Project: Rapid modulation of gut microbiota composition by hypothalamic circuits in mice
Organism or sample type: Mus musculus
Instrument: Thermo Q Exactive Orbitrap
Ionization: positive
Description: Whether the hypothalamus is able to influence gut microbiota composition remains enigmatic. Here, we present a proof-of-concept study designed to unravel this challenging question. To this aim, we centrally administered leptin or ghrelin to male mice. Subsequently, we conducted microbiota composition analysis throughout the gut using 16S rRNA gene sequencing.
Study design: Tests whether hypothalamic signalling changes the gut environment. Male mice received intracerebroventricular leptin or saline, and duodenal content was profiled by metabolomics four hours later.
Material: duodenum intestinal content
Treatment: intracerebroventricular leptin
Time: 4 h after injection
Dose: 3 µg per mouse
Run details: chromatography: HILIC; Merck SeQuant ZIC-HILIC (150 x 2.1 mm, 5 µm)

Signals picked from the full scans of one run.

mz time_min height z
62.0602 0.10 7.8e4 -
84.0573 0.21 4.3e5 -
94.0525 0.27 4.2e5 1
84.0807 0.32 1.2e6 -
105.0423 0.32 8.2e5 -
83.0805 0.32 1.7e5 -
96.0573 0.43 4.4e4 -
299.1823 0.48 3.5e4 -
181.8992 0.48 3.1e4 -
105.0423 0.54 9.4e5 -
60.0446 0.54 3.5e5 -
212.0949 0.54 6.8e4 -
227.1248 0.54 5.1e4 -
168.0688 0.54 3.5e4 -
151.0613 0.59 1.4e6 -
74.0964 0.59 9.1e5 -
64.0160 0.59 7.9e5 -
108.0681 0.59 5.9e5 -
72.0808 0.59 4.9e5 -
60.0810 0.59 1.9e5 -
217.1044 0.59 5.9e4 -
768.5521 0.59 3.6e4 1
87.0552 0.59 3.3e4 -
88.0756 0.65 4.5e5 -
61.0399 0.65 1.5e5 -
357.3551 0.65 5.3e4 -
91.0583 0.65 4.9e4 -
95.0572 0.65 4.8e4 -
96.0636 0.70 4.1e5 -
81.0427 0.70 8.4e4 -
96.0573 0.70 5.7e4 -
377.3235 0.70 4.3e4 -
81.0499 0.70 3.1e4 -
83.0576 0.76 3.8e5 -
103.9550 0.76 8.8e4 -
83.0561 0.81 8.4e4 -
228.1956 0.92 1.4e6 1
369.3510 0.92 1.2e6 -
244.1904 0.92 1.1e6 -
372.3103 0.92 3.7e5 -
872.7670 0.92 1.1e5 1
896.7681 0.92 9.0e4 -
502.4975 0.92 6.1e4 -
224.1855 0.98 1.7e6 -
171.1491 0.98 7.8e5 -
180.1017 0.98 5.2e5 -
168.1018 0.98 4.1e5 -
351.2162 0.98 3.8e5 -
210.1123 0.98 3.6e5 -
139.1117 0.98 3.2e5 -
212.1280 0.98 3.1e5 -
324.2893 0.98 2.8e5 -
335.2214 0.98 2.8e5 -
102.0549 0.98 2.7e5 -
251.1850 0.98 2.6e5 -
157.1222 0.98 2.3e5 -
321.2420 0.98 2.3e5 -
300.2895 0.98 2.1e5 -
281.1743 0.98 2.0e5 -
239.1640 0.98 1.9e5 -
386.2530 0.98 1.8e5 -
319.2263 0.98 1.8e5 -
389.2534 0.98 1.7e5 -
211.1691 0.98 1.4e5 -
143.1066 0.98 1.4e5 -
83.0494 0.98 1.3e5 -
223.1691 0.98 8.7e4 -
240.1438 0.98 7.5e4 -
342.2382 1.03 1.2e6 -
261.1263 1.03 1.2e6 -
84.0574 1.03 1.1e6 1
256.1750 1.03 1.0e6 -
60.0446 1.03 1.0e6 -
239.1485 1.03 7.3e5 -
291.1698 1.03 6.4e5 -
300.2011 1.03 6.1e5 1
307.1647 1.03 5.3e5 -
285.2168 1.03 4.1e5 -
83.0397 1.03 3.7e5 -
229.1544 1.03 3.3e5 -
83.0805 1.03 3.1e5 -
61.0399 1.03 3.0e5 -
277.1544 1.03 2.5e5 -
480.2775 1.03 2.4e5 -
110.0200 1.03 2.3e5 -
186.1487 1.03 2.2e5 -
563.2641 1.03 2.1e5 -
259.1648 1.03 1.9e5 -
115.0865 1.03 1.9e5 -
220.1330 1.03 1.7e5 -
170.1174 1.03 1.7e5 -
83.0663 1.03 6.9e4 -
142.0862 1.03 5.7e4 -
83.0529 1.03 5.2e4 -
83.0693 1.03 4.9e4 -
120.1018 1.03 4.7e4 -
210.1486 1.09 1.4e6 -
83.0580 1.09 4.0e5 -
385.2438 1.09 3.0e5 -
181.1333 1.09 2.6e5 -
300.1914 1.09 1.8e5 -
128.0705 1.09 1.8e5 -
399.2595 1.09 1.8e5 -
520.3294 1.09 1.6e5 -
208.1331 1.09 1.4e5 -
429.2699 1.09 1.0e5 -
136.1120 1.15 5.5e5 -
144.1018 1.15 5.3e5 -
192.1381 1.15 4.7e5 -
314.2069 1.15 3.1e5 -
103.0946 1.15 4.5e4 -
217.1180 1.20 6.7e5 -
112.0756 1.20 3.5e5 -
124.0756 1.20 2.7e5 -
348.1914 1.20 1.6e5 -
184.0968 1.20 1.5e5 -
166.1224 1.20 1.3e5 -
167.1177 1.20 1.0e5 -
306.2787 1.20 4.3e4 -
116.0705 1.26 1.1e6 -
88.0392 1.26 8.3e5 -
271.2011 1.26 6.5e5 -
114.0913 1.26 4.6e5 -
128.1069 1.26 3.4e5 -
71.0604 1.26 3.0e5 -
373.2580 1.26 3.0e5 -
300.1802 1.26 2.8e5 -
303.1689 1.26 2.5e5 -
174.1276 1.26 2.2e5 -
60.0810 1.26 2.2e5 -
123.0851 1.26 2.1e5 -
355.2475 1.26 2.1e5 -
138.0912 1.26 1.9e5 -
158.1175 1.26 1.5e5 -
172.1330 1.26 1.4e5 -
369.2268 1.26 1.2e5 -
111.0917 1.26 9.8e4 -
294.2271 1.26 8.5e4 -
108.0807 1.26 8.3e4 -
150.1277 1.26 7.5e4 -
154.1224 1.26 6.6e4 -
156.1018 1.26 6.3e4 -
182.1175 1.26 6.0e4 -
210.1123 1.31 1.5e6 -
533.3254 1.31 9.2e5 -
158.0963 1.31 7.9e5 -
388.2256 1.31 6.0e5 -
339.2524 1.31 4.2e5 -
180.1017 1.31 4.1e5 -
228.1592 1.31 3.7e5 -
357.2631 1.31 3.6e5 -
487.2939 1.31 3.0e5 -
371.2423 1.31 3.0e5 -
353.2316 1.31 3.0e5 -
361.2124 1.31 2.7e5 -
305.1857 1.31 2.6e5 -
196.1330 1.31 2.4e5 -
375.2737 1.31 2.2e5 -
389.2529 1.31 1.7e5 -
335.2211 1.31 1.7e5 -
302.1959 1.31 1.4e5 -
214.1435 1.31 1.3e5 -
321.2419 1.31 1.3e5 -
212.1643 1.31 1.3e5 -
154.0861 1.31 1.3e5 -
335.1959 1.31 1.2e5 -
62.0603 1.31 1.1e5 -
316.2117 1.31 7.5e4 -
209.1381 1.31 7.1e4 -
88.1119 1.31 6.7e4 -
385.2217 1.31 6.6e4 -
178.1224 1.31 5.2e4 -
75.0998 1.31 5.1e4 -
244.1540 1.37 7.2e5 -
174.1123 1.37 5.6e5 -
88.0756 1.37 3.9e5 -
105.0423 1.37 2.8e5 -
268.1540 1.37 2.5e5 -
144.0807 1.37 1.5e5 -
129.1020 1.37 1.3e5 -
159.1240 1.37 5.0e4 -
140.1069 1.42 1.6e6 -
130.1590 1.42 1.5e6 -
563.2646 1.42 1.2e6 -
151.0964 1.42 7.2e5 -
168.1229 1.42 6.1e5 -
258.1697 1.42 4.8e5 -
346.1787 1.42 4.2e5 -
160.0967 1.42 3.4e5 -
64.0160 1.42 2.9e5 -
188.1280 1.42 2.6e5 -
186.1123 1.42 2.0e5 -
123.0904 1.42 1.5e5 -
84.0443 1.42 1.5e5 -
79.9898 1.42 1.5e5 -
288.1550 1.42 1.5e5 -
100.1119 1.42 7.7e4 -
103.9552 1.42 6.6e4 -
166.0805 1.42 4.1e4 -
245.1493 1.48 1.4e6 -
